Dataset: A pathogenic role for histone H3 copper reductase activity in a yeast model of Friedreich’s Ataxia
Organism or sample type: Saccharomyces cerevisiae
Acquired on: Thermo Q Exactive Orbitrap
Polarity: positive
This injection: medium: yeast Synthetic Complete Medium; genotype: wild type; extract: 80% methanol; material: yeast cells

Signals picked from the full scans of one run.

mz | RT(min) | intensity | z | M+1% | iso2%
670.467 | 22.95 | 2.3e4 | - | - | -
296.051 | 22.95 | 2.2e4 | - | - | -
317.185 | 22.95 | 2.2e4 | - | - | -
106.087 | 22.95 | 2.2e4 | - | - | -
211.169 | 22.95 | 2.2e4 | - | - | -
212.068 | 22.95 | 2.0e4 | - | - | -
298.274 | 22.95 | 1.9e4 | - | - | -
351.937 | 22.95 | 1.8e4 | - | - | -
174.149 | 22.95 | 1.8e4 | - | - | -
318.300 | 22.95 | 1.6e4 | - | - | -
234.065 | 22.95 | 1.6e4 | - | - | -
146.117 | 22.95 | 1.5e4 | - | - | -
249.196 | 23.00 | 5.2e5 | 1 | 14 | -
237.196 | 23.00 | 3.4e5 | 1 | 15 | -
680.480 | 23.00 | 2.0e5 | 1 | 44 | -
238.180 | 23.00 | 1.9e5 | - | - | -
212.177 | 23.00 | 8.7e4 | - | - | -
220.169 | 23.00 | 8.4e4 | - | - | -
228.232 | 23.00 | 6.8e4 | - | - | -
372.347 | 23.00 | 6.7e4 | - | - | -
210.186 | 23.00 | 6.6e4 | - | - | -
328.321 | 23.00 | 6.4e4 | - | - | -
151.087 | 23.00 | 5.5e4 | - | - | -
165.102 | 23.00 | 5.3e4 | - | - | -
198.209 | 23.00 | 5.0e4 | 2 | 28 | -
256.263 | 23.00 | 4.8e4 | - | - | -
225.196 | 23.00 | 4.7e4 | - | - | -
223.180 | 23.00 | 4.6e4 | - | - | -
200.201 | 23.00 | 4.3e4 | - | - | -
172.169 | 23.00 | 3.8e4 | - | - | -
251.176 | 23.00 | 3.5e4 | - | - | -
338.341 | 23.00 | 2.9e4 | - | - | -
156.138 | 23.00 | 2.8e4 | - | - | -
698.498 | 23.00 | 2.3e4 | - | - | -
232.170 | 23.00 | 2.3e4 | - | - | -
154.123 | 23.00 | 2.2e4 | - | - | -
545.998 | 23.00 | 1.9e4 | - | - | -
160.133 | 23.00 | 1.7e4 | - | - | -
144.138 | 23.00 | 1.6e4 | - | - | -
199.144 | 23.00 | 1.5e4 | - | - | -
219.174 | 23.00 | 1.5e4 | - | - | -
271.227 | 23.00 | 1.4e4 | - | - | -
234.090 | 23.00 | 1.1e4 | - | - | -
144.982 | 23.05 | 5.0e5 | 1 | 4 | 44
181.133 | 23.05 | 1.1e5 | - | - | -
169.134 | 23.05 | 8.0e4 | - | - | -
220.133 | 23.05 | 7.5e4 | - | - | -
332.323 | 23.05 | 5.4e4 | - | - | -
236.201 | 23.05 | 5.3e4 | - | - | -
180.102 | 23.05 | 3.7e4 | - | - | -
619.526 | 23.05 | 3.2e4 | - | - | -
245.201 | 23.05 | 2.8e4 | - | - | -
162.091 | 23.05 | 2.4e4 | - | - | -
179.118 | 23.05 | 2.2e4 | - | - | -
247.180 | 23.05 | 1.9e4 | - | - | -
780.634 | 23.05 | 1.8e4 | - | - | -
155.118 | 23.05 | 1.3e4 | - | - | -
136.112 | 23.05 | 1.2e4 | - | - | -
202.180 | 23.11 | 7.7e5 | 1 | 11 | -
274.274 | 23.11 | 8.0e4 | - | - | -
195.186 | 23.11 | 4.2e4 | - | - | -
181.170 | 23.11 | 3.1e4 | - | - | -
250.988 | 23.11 | 2.8e4 | - | - | -
313.321 | 23.11 | 2.5e4 | - | - | -
139.123 | 23.11 | 2.1e4 | - | - | -
125.107 | 23.11 | 2.1e4 | - | - | -
302.305 | 23.11 | 1.8e4 | - | - | -
272.033 | 23.11 | 1.7e4 | - | - | -
158.096 | 23.16 | 5.3e4 | - | - | -
246.243 | 23.16 | 3.7e4 | - | - | -
226.159 | 23.16 | 2.5e4 | - | - | -
586.540 | 23.16 | 2.0e4 | - | - | -
221.074 | 23.16 | 1.2e4 | - | - | -
175.119 | 23.21 | 8.1e5 | 1 | 6 | -
250.051 | 23.21 | 4.7e5 | 1 | 7 | 8
148.060 | 23.21 | 3.4e5 | 1 | 5 | -
147.076 | 23.21 | 2.4e5 | 1 | 7 | -
209.069 | 23.21 | 1.0e5 | - | - | -
331.988 | 23.21 | 7.4e4 | - | - | -
184.169 | 23.21 | 2.6e4 | - | - | -
283.122 | 23.21 | 2.5e4 | - | - | -
144.081 | 23.21 | 2.1e4 | - | - | -
635.501 | 23.21 | 1.9e4 | - | - | -
497.479 | 23.21 | 1.8e4 | - | - | -
663.531 | 23.21 | 1.5e4 | - | - | -
156.077 | 23.27 | 5.2e5 | - | - | -
614.571 | 23.27 | 7.8e4 | 1 | 43 | -
134.045 | 23.27 | 4.0e4 | - | - | -
358.200 | 23.27 | 3.9e4 | - | - | -
386.206 | 23.27 | 3.0e4 | - | - | -
195.113 | 23.27 | 2.3e4 | - | - | -
122.060 | 23.27 | 2.2e4 | - | - | -
647.558 | 23.27 | 1.7e4 | - | - | -
461.138 | 23.33 | 1.4e4 | - | - | -
188.958 | 23.33 | 1.3e4 | - | - | -
190.957 | 23.33 | 1.2e4 | - | - | -
298.347 | 23.38 | 1.6e4 | - | - | -
642.602 | 23.44 | 8.0e4 | 1 | 47 | 10
249.243 | 23.44 | 3.4e4 | - | - | -
450.163 | 23.44 | 3.3e4 | - | - | -
249.494 | 23.44 | 2.4e4 | - | - | -
599.548 | 23.44 | 1.4e4 | 3 | 129 | -
700.606 | 23.44 | 1.1e4 | - | - | -
214.253 | 23.50 | 4.3e4 | 1 | 17 | -
270.315 | 23.50 | 2.0e4 | - | - | -
212.121 | 23.50 | 1.5e4 | - | - | -
136.043 | 23.50 | 1.1e4 | - | - | -
178.986 | 23.55 | 1.1e4 | - | - | -
242.284 | 23.61 | 5.3e4 | 1 | 16 | -
194.997 | 23.61 | 1.2e4 | - | - | -
212.179 | 23.72 | 5.4e4 | - | - | -
212.105 | 23.89 | 5.2e4 | - | - | -
193.002 | 23.95 | 2.9e4 | - | - | -
314.341 | 24.01 | 2.3e4 | - | - | -
267.145 | 24.18 | 1.2e4 | - | - | -
213.095 | 24.29 | 4.1e4 | - | - | -
286.310 | 24.35 | 3.1e4 | - | - | -
212.011 | 24.47 | 3.6e4 | - | - | -
394.045 | 24.47 | 1.2e4 | - | - | -
171.120 | 24.52 | 1.1e4 | - | - | -
258.279 | 24.57 | 3.3e4 | - | - | -
212.139 | 24.57 | 3.0e4 | - | - | -
212.075 | 24.57 | 1.9e4 | - | - | -
331.002 | 24.57 | 1.6e4 | - | - | -
329.005 | 24.63 | 4.6e4 | - | - | -
212.105 | 24.80 | 6.6e4 | - | - | -
212.176 | 24.91 | 6.2e4 | - | - | -
171.105 | 24.91 | 1.2e4 | - | - | -
230.248 | 24.97 | 9.2e4 | 1 | 18 | -
212.063 | 24.97 | 5.4e4 | - | - | -
212.125 | 24.97 | 3.3e4 | - | - | -
270.315 | 25.14 | 1.1e4 | - | - | -
212.011 | 25.41 | 4.3e4 | - | - | -
212.105 | 25.52 | 6.7e4 | - | - | -
202.216 | 25.52 | 2.0e4 | - | - | -
212.111 | 25.52 | 1.7e4 | - | - | -
171.120 | 25.63 | 1.4e4 | - | - | -
228.268 | 25.68 | 1.5e4 | - | - | -
212.148 | 25.68 | 1.2e4 | - | - | -
171.053 | 25.68 | 1.1e4 | - | - | -
212.105 | 25.96 | 8.0e4 | - | - | -
341.218 | 26.01 | 1.2e4 | - | - | -
212.069 | 26.06 | 2.5e4 | - | - | -
200.237 | 26.06 | 1.5e4 | - | - | -
331.002 | 26.06 | 1.2e4 | - | - | -
309.180 | 26.06 | 1.2e4 | - | - | -
212.073 | 26.17 | 2.6e4 | - | - | -
212.121 | 26.17 | 2.0e4 | - | - | -
186.222 | 26.28 | 1.6e5 | 1 | 14 | -
158.190 | 26.28 | 4.1e4 | - | - | -
212.010 | 26.56 | 5.6e4 | - | - | -
212.075 | 26.56 | 3.0e4 | - | - | -
212.128 | 26.84 | 7.8e4 | - | - | -
212.125 | 26.89 | 3.4e4 | - | - | -
302.138 | 26.89 | 1.1e4 | - | - | -
212.178 | 26.95 | 8.1e4 | - | - | -
212.105 | 27.00 | 1.0e5 | - | - | -
212.051 | 27.05 | 5.4e4 | - | - | -
212.137 | 27.05 | 5.3e4 | - | - | -
212.121 | 27.05 | 1.8e4 | - | - | -
171.120 | 27.16 | 1.3e4 | - | - | -
212.060 | 27.22 | 9.2e4 | - | - | -
331.002 | 27.33 | 1.1e4 | - | - | -
186.185 | 27.38 | 1.4e4 | - | - | -
212.010 | 27.49 | 4.9e4 | - | - | -
